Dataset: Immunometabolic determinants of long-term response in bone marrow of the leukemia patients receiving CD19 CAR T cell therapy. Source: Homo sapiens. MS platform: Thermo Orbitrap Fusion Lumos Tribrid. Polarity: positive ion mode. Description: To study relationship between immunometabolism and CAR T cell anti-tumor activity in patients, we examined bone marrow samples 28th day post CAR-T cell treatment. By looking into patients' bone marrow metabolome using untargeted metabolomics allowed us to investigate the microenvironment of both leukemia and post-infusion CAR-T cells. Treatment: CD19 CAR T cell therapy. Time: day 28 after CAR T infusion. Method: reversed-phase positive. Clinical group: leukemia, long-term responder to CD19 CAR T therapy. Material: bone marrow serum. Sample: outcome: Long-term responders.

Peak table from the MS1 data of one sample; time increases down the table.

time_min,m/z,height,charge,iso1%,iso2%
10.06,396.108,3.7e6,-,-,-
10.06,397.107,2.7e6,-,-,-
10.06,396.332,2.4e6,-,-,-
10.06,356.079,2.1e6,-,-,-
10.06,247.227,1.8e6,-,-,-
10.06,490.858,1.6e6,2,55,-
10.06,585.918,1.6e6,2,76,-
10.06,784.550,1.5e6,2,71,-
10.06,248.602,1.1e6,-,-,-
10.06,199.073,1.1e6,-,-,-
10.06,543.721,1.1e6,-,-,-
10.06,981.712,9.1e5,-,-,-
10.06,590.322,9.1e5,-,-,-
10.06,680.979,8.8e5,2,54,-
10.06,507.146,6.9e5,-,-,-
10.07,790.588,3.9e6,1,38,14
10.07,151.097,3.4e6,-,-,-
10.07,195.102,2.1e6,2,37,-
10.07,194.603,2.0e6,-,-,-
10.07,207.017,1.9e6,-,-,-
10.07,195.123,1.4e6,-,-,-
10.07,112.520,1.4e6,-,-,-
10.07,529.046,1.1e6,3,64,-
10.07,196.103,8.9e5,-,-,-
10.07,329.209,8.5e5,-,-,-
10.07,379.305,8.1e5,-,-,-
10.07,592.754,7.1e5,-,-,-
10.07,133.086,6.6e5,-,-,-
10.07,691.969,6.4e5,-,-,-
10.07,622.104,6.2e5,-,-,-
10.08,355.284,2.5e6,-,-,-
10.08,676.546,6.4e5,-,-,-
10.09,471.347,5.0e6,-,-,-
10.09,113.017,2.4e6,-,-,-
10.09,600.468,1.1e6,-,-,-
10.09,326.176,7.1e5,-,-,-
10.09,807.066,6.7e5,-,-,-
10.10,667.479,4.4e6,2,80,-
10.10,178.287,2.2e6,-,-,-
10.10,141.994,2.1e6,-,-,-
10.10,504.309,2.0e6,-,-,-
10.10,380.168,1.6e6,-,-,-
10.10,362.157,1.4e6,-,-,-
10.10,350.157,1.3e6,-,-,-
10.10,563.905,1.2e6,2,77,-
10.10,468.845,1.1e6,2,56,-
10.10,253.105,1.0e6,-,-,-
10.10,658.966,6.2e5,2,113,-
10.10,670.466,6.1e5,-,-,-
10.11,572.418,5.3e6,2,62,-
10.11,477.358,2.7e6,2,56,-
10.11,936.682,2.0e6,1,44,-
10.11,763.040,1.7e6,2,57,-
10.11,574.896,7.5e5,-,-,-
10.11,576.050,7.0e5,-,-,-
10.11,269.248,6.2e5,-,-,-
10.12,289.133,1.5e6,-,-,-
10.13,645.466,4.6e6,-,-,-
10.13,746.562,2.6e6,1,38,-
10.13,368.425,1.9e6,-,-,-
10.13,552.883,8.1e5,-,-,-
10.14,123.080,3.0e6,-,-,-
10.14,740.526,2.7e6,1,49,-
10.14,528.309,2.1e6,-,-,-
10.14,124.087,1.9e6,-,-,-
10.14,762.539,1.9e6,1,50,-
10.14,455.345,1.2e6,-,-,-
10.14,101.011,1.1e6,-,-,-
10.14,744.492,9.7e5,-,-,-
10.14,766.506,9.4e5,2,77,-
10.14,560.800,8.7e5,2,66,-
10.14,592.420,8.1e5,-,-,-
10.15,550.405,4.9e6,2,63,-
10.15,156.991,3.3e6,-,-,-
10.15,577.745,9.2e5,-,-,-
10.15,679.913,7.0e5,-,-,-
10.15,637.236,6.1e5,1,60,-
10.16,601.258,5.1e6,1,41,-
10.16,566.321,3.7e6,1,32,-
10.16,572.799,3.5e6,2,91,-
10.16,149.023,3.0e6,-,-,-
10.16,600.260,2.3e6,-,-,-
10.16,572.300,2.2e6,-,-,-
10.16,279.159,1.7e6,-,-,-
10.16,352.095,1.7e6,-,-,-
10.16,352.594,1.6e6,2,48,-
10.16,541.893,1.3e6,-,-,-
10.16,1087.670,1.2e6,-,-,-
10.16,722.479,1.2e6,2,89,-
10.16,778.232,8.0e5,-,-,-
10.16,299.634,7.2e5,-,-,-
10.16,526.329,7.1e5,-,-,-
10.16,560.301,6.7e5,-,-,-
10.16,302.631,6.5e5,-,-,-
10.16,240.100,6.3e5,-,-,-
10.17,178.288,3.2e6,-,-,-
10.17,645.967,3.1e6,2,45,-
10.17,741.027,2.1e6,2,63,-
10.17,292.127,1.1e6,-,-,-
10.17,776.232,1.0e6,-,-,-
10.17,800.580,1.0e6,1,44,-
10.17,678.453,9.8e5,2,121,-
10.17,601.758,9.1e5,-,-,-
10.17,351.596,8.2e5,-,-,-
10.17,749.188,7.8e5,-,-,-
10.17,600.759,7.1e5,-,-,-
10.18,115.964,4.9e6,-,-,-
10.18,892.655,1.8e6,1,54,-
10.18,261.242,1.1e6,-,-,-
10.18,750.186,8.8e5,-,-,-
10.19,349.295,2.1e6,1,18,-
10.19,700.466,9.6e5,2,69,-
10.19,283.225,8.0e5,-,-,-
10.20,623.452,5.0e6,2,60,-
10.20,276.622,1.8e6,2,39,-
10.20,313.274,1.5e6,-,-,-
10.20,276.124,1.5e6,-,-,-
10.20,511.211,1.3e6,-,-,-
10.20,551.409,1.1e6,-,-,-
10.20,394.352,1.1e6,-,-,-
10.20,656.440,9.2e5,2,87,-
10.20,563.068,8.6e5,-,-,-
10.20,813.573,8.5e5,2,79,-
10.20,519.879,8.4e5,-,-,-
10.20,371.277,7.6e5,-,-,-
10.20,614.939,6.4e5,-,-,-
10.21,528.392,3.6e6,2,73,-
10.21,366.321,1.8e6,1,29,-
10.21,395.277,1.7e6,-,-,-
10.21,634.427,1.1e6,-,-,-
10.21,702.535,1.0e6,1,50,-
10.21,1038.750,6.5e5,-,-,-
10.21,792.559,6.3e5,-,-,-
10.21,510.213,6.0e5,-,-,-
10.22,355.284,2.8e6,-,-,-
10.22,718.513,2.5e6,2,91,-
10.22,480.308,1.3e6,-,-,-
10.22,597.091,6.1e5,-,-,-
10.22,777.233,7.3e5,-,-,-
10.22,592.927,6.8e5,-,-,-
10.23,696.500,3.0e6,1,29,-
10.23,178.289,2.2e6,-,-,-
10.23,568.387,9.2e5,-,-,-
10.24,115.964,4.8e6,-,-,-
10.24,101.509,2.6e6,-,-,-
10.24,141.994,2.3e6,-,-,-
10.24,848.629,2.1e6,1,51,-
10.24,165.991,1.6e6,-,-,-
10.24,807.570,1.2e6,-,-,-
10.24,791.559,9.2e5,2,129,-
10.24,420.756,7.5e5,-,-,-
10.25,601.440,3.5e6,2,67,-
10.25,506.379,2.2e6,2,64,-
10.25,101.011,1.2e6,-,-,-
10.26,113.017,2.9e6,-,-,-
10.26,697.001,2.1e6,-,-,-
10.26,588.374,8.0e5,-,-,-
10.26,660.463,7.8e5,-,-,-
10.27,994.723,9.3e5,-,-,-
10.28,355.284,4.2e6,1,29,-
10.28,395.277,3.0e6,-,-,-
10.28,726.187,1.3e6,1,65,-
10.28,502.330,1.1e6,-,-,-
10.28,337.274,1.1e6,-,-,-
10.28,480.335,7.5e5,-,-,-
10.28,497.866,7.2e5,-,-,-
10.28,280.127,6.7e5,-,-,-
10.28,742.538,6.2e5,-,-,-
10.28,754.537,6.1e5,-,-,-
10.29,780.553,4.1e6,1,48,22
10.29,576.759,2.5e6,-,-,-
10.29,747.534,2.0e6,2,62,-
10.29,622.265,1.7e6,1,44,-
10.29,675.543,1.6e6,-,-,-
10.29,184.073,1.4e6,-,-,-
10.29,769.546,1.3e6,2,91,-
10.29,667.914,1.2e6,2,124,-
10.29,898.609,1.1e6,-,-,-
10.29,658.510,7.7e5,-,-,-
10.29,561.299,7.4e5,-,-,-
10.29,338.165,6.1e5,-,-,-
10.30,1039.671,5.3e6,1,52,24
10.30,784.585,5.0e6,-,-,-
10.30,579.426,3.1e6,2,60,-
10.30,810.600,3.0e6,-,-,-
10.30,674.486,2.4e6,2,81,-
10.30,577.758,1.9e6,-,-,-
10.30,725.188,1.2e6,-,-,-
10.30,827.598,1.2e6,-,-,-
10.30,824.577,1.1e6,-,-,-
10.30,613.235,8.8e5,-,-,-
10.30,808.581,7.8e5,-,-,-
10.30,130.084,7.5e5,-,-,-
10.30,689.927,7.0e5,-,-,-
10.30,267.159,6.6e5,-,-,-
10.31,156.991,2.6e6,-,-,-
10.31,340.594,2.5e6,2,55,-
10.31,854.582,2.2e6,1,37,-
10.31,807.965,1.5e6,2,129,-
10.31,339.596,1.4e6,-,-,-
